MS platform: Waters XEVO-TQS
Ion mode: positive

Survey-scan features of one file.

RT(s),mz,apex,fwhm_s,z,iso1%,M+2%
7,736.745,2.8e7,22,-,-,-
9,832.370,3.1e7,30,-,-,-
10,515.850,2.7e7,13,-,-,-
15,734.248,3.2e7,54,-,-,-
16,240.074,3.1e7,24,-,-,-
16,240.010,2.8e7,10,-,-,-
19,737.065,2.7e7,9,-,-,-
21,737.001,3.1e7,23,-,-,-
23,683.362,2.6e7,11,-,-,-
25,535.757,2.8e7,31,-,-,-
30,536.141,2.7e7,16,-,-,-
31,536.205,2.6e7,13,-,-,-
32,409.461,3.2e7,56,-,-,-
32,832.306,2.8e7,10,-,-,-
33,326.433,2.9e7,10,-,-,-
33,737.065,2.8e7,13,-,-,-
33,240.394,2.7e7,30,-,-,-
34,736.745,3.1e7,8,-,-,-
34,737.001,3.1e7,47,-,-,-
34,487.685,2.8e7,30,-,-,-
34,686.499,2.7e7,23,-,-,-
35,833.906,2.6e7,8,-,-,-
37,515.850,2.5e7,8,-,-,-
38,730.152,3.1e7,23,-,-,-
39,362.666,3.0e7,21,-,-,-
39,833.714,2.6e7,10,-,-,-
40,832.690,3.3e7,63,-,-,-
40,832.306,3.0e7,10,-,-,-
46,536.141,3.0e7,16,-,-,-
48,833.842,2.7e7,6,-,-,-
50,831.602,3.4e7,49,-,-,-
50,240.394,2.8e7,15,-,-,-
53,760.299,3.0e7,35,-,-,-
54,832.370,2.9e7,32,-,-,-
56,736.745,2.9e7,29,-,-,-
56,487.685,2.7e7,13,-,-,-
57,535.693,2.7e7,18,-,-,-
58,686.435,2.8e7,18,-,-,-
62,833.842,2.6e7,11,-,-,-
63,535.949,2.9e7,61,-,-,-
